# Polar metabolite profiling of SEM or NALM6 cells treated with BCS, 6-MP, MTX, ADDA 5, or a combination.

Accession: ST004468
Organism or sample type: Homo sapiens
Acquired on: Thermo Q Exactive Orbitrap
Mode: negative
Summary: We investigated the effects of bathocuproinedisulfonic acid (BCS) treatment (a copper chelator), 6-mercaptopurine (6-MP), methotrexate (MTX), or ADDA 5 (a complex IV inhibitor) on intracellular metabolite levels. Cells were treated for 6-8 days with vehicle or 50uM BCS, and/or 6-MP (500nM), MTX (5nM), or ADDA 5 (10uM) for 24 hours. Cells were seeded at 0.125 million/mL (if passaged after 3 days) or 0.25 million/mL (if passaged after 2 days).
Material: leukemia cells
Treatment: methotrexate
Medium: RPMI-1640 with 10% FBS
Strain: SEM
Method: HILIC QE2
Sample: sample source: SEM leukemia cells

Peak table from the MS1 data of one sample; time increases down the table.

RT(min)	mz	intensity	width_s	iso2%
8.51	144.968	1.3e6	6	-
8.51	94.981	1.2e6	6	-
8.51	262.057	1.2e6	10	-
8.51	89.024	1.1e6	6	-
8.51	111.010	1.0e6	6	-
8.51	117.021	1.0e6	7	-
8.51	195.812	9.2e5	6	-
8.51	169.993	8.7e5	7	-
8.51	96.970	8.2e5	6	-
8.51	128.037	7.2e5	6	-
8.51	88.040	7.2e5	6	-
8.51	212.076	6.1e5	6	-
8.51	124.000	5.9e5	6	-
8.51	189.041	5.7e5	6	-
8.51	118.016	5.6e5	6	-
8.51	80.965	5.5e5	6	-
8.51	181.993	5.5e5	6	-
8.51	162.042	5.2e5	6	-
8.51	135.946	5.1e5	6	-
8.51	138.003	5.0e5	6	-
8.51	168.014	4.6e5	6	-
8.51	202.036	4.5e5	6	-
8.51	276.987	4.5e5	4	-
8.51	218.031	4.3e5	6	-
8.51	200.021	4.2e5	6	-
8.51	191.040	3.9e5	6	-
8.51	362.054	3.7e5	3	-
8.51	311.062	3.7e5	3	-
8.51	213.982	3.3e5	6	-
8.51	396.971	3.2e5	9	-
8.51	155.994	3.2e5	6	-
8.51	229.987	3.2e5	6	-
8.51	230.067	3.0e5	18	-
8.51	122.026	2.7e5	6	-
8.51	153.020	2.6e5	6	-
8.51	102.020	2.6e5	6	-
8.51	185.988	2.5e5	6	-
8.51	98.025	2.5e5	6	-
8.51	126.021	2.4e5	6	-
8.51	285.049	2.3e5	6	-
8.51	244.023	2.2e5	4	-
8.51	335.063	2.1e5	6	-
8.51	210.983	2.1e5	6	-
8.51	352.057	2.1e5	23	-
8.51	121.031	1.9e5	6	-
8.51	290.099	1.9e5	4	-
8.51	267.008	1.8e5	6	-
8.51	247.063	1.8e5	4	-
8.53	331.029	2.7e5	7	-
8.53	334.058	2.2e5	11	-
8.53	105.020	1.7e6	6	-
8.53	209.031	1.6e6	6	-
8.53	145.004	1.0e6	4	-
8.53	323.043	7.0e5	10	-
8.53	154.016	6.7e5	7	-
8.53	112.989	4.0e5	6	-
8.53	201.041	3.8e5	6	-
8.53	158.994	3.8e5	6	-
8.53	72.993	3.2e5	6	-
8.53	331.067	2.7e5	7	-
8.53	116.984	2.7e5	4	-
8.53	305.016	2.6e5	6	-
8.53	170.011	2.3e5	6	-
8.53	304.068	2.2e5	7	-
8.53	123.010	1.9e5	6	-
8.53	331.049	1.7e5	7	-
8.56	310.050	6.4e5	6	-
8.56	309.083	2.5e5	10	-
8.58	317.032	2.2e6	9	-
8.58	289.037	2.2e6	9	-
8.58	288.041	5.6e5	10	-
8.61	298.025	1.4e6	6	-
8.61	316.068	1.3e6	12	-
8.61	235.046	1.2e6	9	-
8.61	320.063	1.2e6	18	-
8.61	344.031	1.1e6	9	-
8.61	229.977	8.3e5	11	-
8.61	316.036	6.9e5	9	-
8.61	375.998	5.3e5	6	-
8.61	222.992	5.1e5	5	-
8.61	293.040	5.1e5	8	-
8.61	405.068	3.2e5	21	-
8.61	378.049	2.8e5	7	-
8.61	389.054	2.8e5	4	-
8.61	283.987	2.7e5	4	-
8.61	397.043	2.7e5	4	-
8.61	445.043	2.6e5	4	-
8.61	344.043	2.5e5	6	-
8.61	347.032	2.3e5	6	-
8.61	297.006	2.2e5	4	-
8.61	423.005	2.1e5	6	-
8.61	347.043	1.9e5	4	-
8.61	378.998	1.8e5	4	-
8.63	301.037	3.5e5	9	-
8.63	351.038	1.6e6	6	-
8.63	182.989	1.6e6	10	-
8.63	362.042	1.6e6	10	-
8.63	83.014	1.2e6	12	-
8.63	127.005	1.1e6	10	-
8.63	338.045	1.0e6	10	-
8.63	313.018	9.2e5	7	24
8.63	249.025	7.8e5	16	-
8.63	86.001	6.5e5	9	-
8.63	586.993	5.7e5	6	-
8.63	319.048	5.6e5	7	-
8.63	290.099	5.2e5	4	-
8.63	379.069	4.7e5	4	-
8.63	333.028	4.5e5	7	-
8.63	341.018	4.4e5	3	-
8.63	390.049	3.6e5	9	-
8.63	140.984	3.4e5	7	-
8.63	131.025	3.0e5	13	-
8.63	435.060	2.9e5	9	-
8.63	350.042	2.9e5	7	-
8.63	361.022	2.9e5	12	-
8.63	330.047	2.7e5	4	-
8.63	264.073	2.4e5	6	-
8.63	269.879	2.4e5	4	-
8.63	361.058	2.1e5	4	-
8.63	277.944	2.1e5	4	-
8.63	233.031	2.0e5	4	-
8.63	244.047	2.0e5	12	-
8.63	319.078	2.0e5	4	-
8.63	229.987	1.9e5	3	-
8.63	382.052	1.9e5	3	-
8.63	358.040	1.8e5	7	-
8.66	138.021	2.6e6	62	-
8.66	208.987	6.9e5	19	-
8.66	134.047	5.4e5	13	-
8.66	202.974	5.0e5	6	-
8.66	117.009	4.9e5	7	-
8.66	297.023	3.3e5	6	-
8.66	72.017	3.2e5	9	-
8.66	401.056	1.8e5	6	-
8.68	408.047	2.0e5	14	-
8.68	292.039	2.4e6	9	-
8.68	379.033	1.8e6	12	-
8.68	409.043	1.2e6	11	-
8.68	346.031	6.6e5	9	-
8.68	378.037	6.3e5	8	-
8.68	281.028	6.3e5	6	-
8.68	200.021	3.9e5	10	-
8.68	406.044	3.8e5	9	-
8.68	408.060	3.3e5	10	-
8.68	310.050	3.0e5	7	-
8.68	244.023	2.6e5	6	-
8.68	439.073	2.1e5	9	-
8.68	296.016	1.9e5	8	-
8.68	523.075	1.8e5	4	-
8.68	365.043	1.8e5	9	-
8.71	145.025	2.1e6	10	-
8.71	85.029	2.1e6	12	-
8.71	214.997	1.1e6	12	-
8.71	506.981	5.1e5	11	-
8.71	160.992	4.7e5	13	-
8.71	196.987	3.4e5	7	-
8.71	228.010	2.8e5	9	-
8.71	343.029	2.1e5	9	-
8.71	398.058	2.1e5	7	-
8.71	232.055	1.9e5	4	-
8.72	423.059	2.0e5	12	-
8.73	144.970	2.8e6	6	-
8.73	401.066	5.1e5	5	-
8.73	515.089	4.9e5	10	-
8.73	98.967	4.7e5	16	-
8.73	405.029	3.4e5	9	-
8.73	217.030	3.3e5	12	-
8.73	400.069	2.8e5	4	-
8.73	170.011	2.6e5	15	-
8.73	450.088	1.9e5	4	-
8.73	422.004	1.8e5	13	-
8.75	226.997	2.5e6	16	35
8.75	96.970	1.1e6	16	-
8.75	118.052	8.8e5	12	-
8.75	215.033	8.2e5	15	-
8.75	308.099	5.4e5	9	-
8.75	213.982	4.2e5	34	-
8.75	245.039	3.9e5	13	-
8.75	210.984	3.4e5	9	-
8.75	197.809	3.3e5	9	-
8.75	183.007	3.0e5	7	-
8.75	393.079	3.0e5	9	-
8.75	346.078	2.4e5	7	-
8.75	181.994	2.4e5	6	-
8.75	395.083	2.4e5	16	-
8.75	195.812	2.3e5	10	-
8.75	249.062	2.3e5	29	-
8.78	141.032	1.4e6	12	-
8.78	231.052	1.1e6	10	-
8.78	133.016	9.0e5	35	-
8.78	423.090	8.4e5	7	-
8.78	123.063	3.8e5	13	-
8.78	371.047	3.3e5	12	-
8.78	123.021	3.2e5	12	-
8.78	355.052	2.9e5	8	-
8.78	155.001	2.7e5	12	-
8.78	324.066	2.6e5	12	-
8.78	325.042	2.6e5	4	-
8.78	294.070	2.2e5	9	-
8.78	114.021	2.1e5	26	-
